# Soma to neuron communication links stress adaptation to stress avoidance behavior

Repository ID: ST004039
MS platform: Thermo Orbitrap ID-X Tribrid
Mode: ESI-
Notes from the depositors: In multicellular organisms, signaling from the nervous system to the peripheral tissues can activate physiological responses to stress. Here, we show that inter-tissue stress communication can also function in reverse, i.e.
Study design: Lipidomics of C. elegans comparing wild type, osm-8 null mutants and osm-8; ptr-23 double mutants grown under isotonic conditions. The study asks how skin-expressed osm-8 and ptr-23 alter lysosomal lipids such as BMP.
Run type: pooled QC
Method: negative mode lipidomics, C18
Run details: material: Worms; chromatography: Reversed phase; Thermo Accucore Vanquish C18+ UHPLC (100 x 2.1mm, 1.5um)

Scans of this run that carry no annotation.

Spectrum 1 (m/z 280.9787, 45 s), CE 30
59.0137, 999
82.0774, 393
116.9726, 405
126.8911, 359
199.1322, 471
237.1146, 540

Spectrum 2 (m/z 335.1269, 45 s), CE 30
59.0139, 999
81.0265, 462
89.0240, 428
181.1907, 451

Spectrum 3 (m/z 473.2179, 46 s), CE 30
59.0139, 999

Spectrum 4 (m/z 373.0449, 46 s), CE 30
59.0139, 253
86.9738, 46
87.0093, 55
95.9886, 57
117.1568, 48
127.0011, 127
141.0174, 110
225.0081, 280
295.2123, 64
313.2272, 64
357.0143, 999

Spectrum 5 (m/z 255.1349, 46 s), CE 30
59.0136, 783
85.0292, 551
87.0084, 395
99.0088, 380
126.0873, 323
173.1186, 999
238.1010, 352

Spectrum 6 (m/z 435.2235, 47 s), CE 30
59.0140, 999
286.9738, 823
347.1158, 366
375.2453, 651

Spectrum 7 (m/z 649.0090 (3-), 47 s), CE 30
242.5953, 999
255.5983, 793
278.6735, 985

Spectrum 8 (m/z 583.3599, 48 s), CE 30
65.1013, 42
99.0086, 999
99.6182, 41
107.3347, 44
150.2946, 42
221.0826, 126
234.5456, 44

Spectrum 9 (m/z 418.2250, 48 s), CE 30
59.0139, 999
126.3049, 221
334.7829, 279

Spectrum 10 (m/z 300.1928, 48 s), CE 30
59.0138, 318
224.1766, 100
282.9942, 181
283.9955, 999
284.9945, 296

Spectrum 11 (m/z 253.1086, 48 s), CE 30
68.9974, 102
171.1030, 382
209.1549, 999
248.0110, 88

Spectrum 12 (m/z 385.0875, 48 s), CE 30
51.6697, 222
55.3784, 284
59.0140, 999
60.5339, 237
113.3054, 298
125.5895, 251
142.7037, 233
221.0831, 695
247.4733, 233
368.5815, 249

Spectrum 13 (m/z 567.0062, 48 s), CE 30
93.8885, 709
137.1279, 657
138.8184, 720
221.0831, 999
474.4163, 740
507.8191, 816
526.5326, 742

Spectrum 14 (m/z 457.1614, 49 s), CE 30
59.0138, 165
92.0507, 34
136.0403, 999

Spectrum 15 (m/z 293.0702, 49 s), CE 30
59.0139, 145
149.1492, 65
193.1595, 121
221.1554, 162
236.1080, 86
255.8829, 69
293.0701, 999

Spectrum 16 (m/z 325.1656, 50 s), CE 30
59.0139, 999
206.8231, 306

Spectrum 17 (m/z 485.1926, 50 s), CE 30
59.0138, 361
164.0716, 999
314.8963, 142

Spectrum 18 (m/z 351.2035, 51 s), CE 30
57.9962, 320
59.0140, 419
128.1586, 273
132.9499, 278
271.2390, 278
351.2053, 999

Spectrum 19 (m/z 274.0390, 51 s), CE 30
59.0140, 178
107.9614, 55
274.0392, 999

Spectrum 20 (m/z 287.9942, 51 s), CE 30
59.0138, 999
132.1290, 67
153.0660, 66
203.9731, 120

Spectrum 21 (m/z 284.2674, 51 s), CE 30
54.1168, 81
57.5537, 91
59.0138, 999
120.0010, 78
269.6495, 83
284.2670, 674

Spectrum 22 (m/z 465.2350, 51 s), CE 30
59.0138, 432
137.1584, 256
145.0508, 382
174.9860, 291
181.8692, 325
195.1179, 265
309.9726, 258
333.1973, 381
465.2391, 999

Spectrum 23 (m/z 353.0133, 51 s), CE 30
59.0140, 999
63.9183, 333
95.9519, 320
98.1325, 322
166.1490, 294
299.0257, 676

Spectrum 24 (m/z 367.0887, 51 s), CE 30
50.9505, 101
59.0138, 265
117.8600, 91
120.9562, 120
267.8245, 103
367.0878, 999

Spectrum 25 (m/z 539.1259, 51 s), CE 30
59.0137, 704
78.8837, 475
106.0934, 448
187.2161, 486
221.0820, 999
225.0073, 623
299.0271, 982
419.2165, 538
424.1482, 589

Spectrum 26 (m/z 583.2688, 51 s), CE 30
99.0086, 807
200.8590, 329
221.0828, 999
273.2952, 385

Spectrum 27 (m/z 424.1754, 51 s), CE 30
61.9882, 999
146.4677, 80
163.0899, 83

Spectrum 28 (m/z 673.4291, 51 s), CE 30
87.8709, 117
100.9335, 97
176.7942, 91
193.2405, 86
201.1332, 90
673.4296, 999

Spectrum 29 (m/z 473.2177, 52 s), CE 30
59.0139, 999

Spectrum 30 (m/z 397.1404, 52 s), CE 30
59.0140, 716
136.0407, 999
173.8382, 230
277.1246, 308

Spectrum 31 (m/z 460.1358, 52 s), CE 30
59.0138, 190
61.9882, 999
84.9002, 133
385.8445, 165

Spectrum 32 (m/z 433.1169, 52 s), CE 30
54.0333, 54
59.0140, 202
61.9885, 108
112.9860, 82
121.0300, 89
284.9749, 999
416.9808, 130

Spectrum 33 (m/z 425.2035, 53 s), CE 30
59.0141, 432
61.9883, 799
64.0473, 263
68.9956, 373
112.9857, 999
347.9024, 254
359.2418, 254
425.2023, 264

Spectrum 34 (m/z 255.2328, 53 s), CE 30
233.8788, 12
255.2324, 999

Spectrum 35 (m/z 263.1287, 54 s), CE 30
59.0139, 966
78.0873, 340
127.8409, 339
193.1241, 999
263.1318, 523

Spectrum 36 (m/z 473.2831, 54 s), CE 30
59.0139, 999
473.2822, 46

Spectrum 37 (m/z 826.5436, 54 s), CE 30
156.0157, 999
272.1421, 825
687.1232, 893
807.7905, 870

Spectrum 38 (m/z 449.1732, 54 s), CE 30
68.5200, 896
70.7262, 934
87.0090, 999
109.7544, 826
113.5522, 778
116.8285, 841
127.6044, 808
167.2888, 779

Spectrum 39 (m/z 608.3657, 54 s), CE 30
147.7378, 187
161.2760, 175
197.0435, 206
447.6272, 227
545.0351, 197
608.3697, 999

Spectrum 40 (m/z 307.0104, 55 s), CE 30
59.0140, 883
78.8893, 238
101.0271, 262
225.0079, 999

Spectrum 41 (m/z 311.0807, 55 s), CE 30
59.0139, 49
194.1468, 24
293.0701, 999
294.0736, 37

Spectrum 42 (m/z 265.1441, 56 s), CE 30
96.9597, 117
130.1078, 32
229.1475, 32
265.1475, 999

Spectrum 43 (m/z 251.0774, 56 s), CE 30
50.9012, 710
56.9649, 853
82.9438, 761
85.0148, 922
95.0758, 705
104.8943, 798
219.0524, 999

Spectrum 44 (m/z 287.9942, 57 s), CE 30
59.0138, 999
66.0970, 79
221.9160, 63
227.9738, 139

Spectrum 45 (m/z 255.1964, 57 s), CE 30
222.1637, 75
255.1964, 999

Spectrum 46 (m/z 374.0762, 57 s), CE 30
59.0138, 92
61.9883, 425
225.0088, 109
226.0086, 154
357.0136, 60
358.0144, 999
359.0121, 74

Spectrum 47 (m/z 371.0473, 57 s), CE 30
59.0138, 221
158.1913, 44
293.0705, 999
353.0374, 347

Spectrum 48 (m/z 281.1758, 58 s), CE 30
66.0389, 592
281.1791, 999

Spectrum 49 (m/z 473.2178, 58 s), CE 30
59.0139, 999

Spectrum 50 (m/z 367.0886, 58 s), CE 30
59.0140, 96
87.0091, 63
115.8904, 75
226.0411, 54
234.1524, 98
351.0586, 200
367.0894, 999

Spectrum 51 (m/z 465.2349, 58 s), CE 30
59.0139, 108
74.8993, 98
87.0087, 139
126.9124, 91
333.1912, 140
465.2355, 999

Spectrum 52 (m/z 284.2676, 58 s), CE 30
59.0138, 628
95.9217, 112
263.3085, 120
284.2668, 999

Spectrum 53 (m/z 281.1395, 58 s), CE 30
53.9662, 966
54.9492, 999
59.0137, 994
123.9174, 993

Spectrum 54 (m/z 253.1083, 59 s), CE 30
53.4773, 95
72.6961, 97
209.1543, 999

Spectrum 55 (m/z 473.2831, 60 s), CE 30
59.0139, 999
473.2834, 34

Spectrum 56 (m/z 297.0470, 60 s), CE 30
59.0139, 237
163.0342, 556
177.0487, 262
281.0162, 269
297.0470, 999

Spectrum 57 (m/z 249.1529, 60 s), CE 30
243.3040, 999

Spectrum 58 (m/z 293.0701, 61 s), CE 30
59.0137, 19
71.0137, 42
192.1157, 35
193.1597, 256
220.1469, 171
221.1547, 564
236.1055, 655
249.1857, 122
277.0401, 13
293.0703, 999

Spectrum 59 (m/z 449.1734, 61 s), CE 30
52.9003, 404
59.0140, 999
61.9883, 887
75.8888, 387
87.0090, 700
127.0755, 434
130.1118, 416

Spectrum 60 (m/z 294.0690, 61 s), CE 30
160.8740, 67
192.1162, 62
193.1610, 317
194.1648, 109
220.1471, 202
221.1540, 668
222.1583, 245
236.1059, 743
237.1085, 446
249.1849, 106
252.9561, 71
294.0713, 999
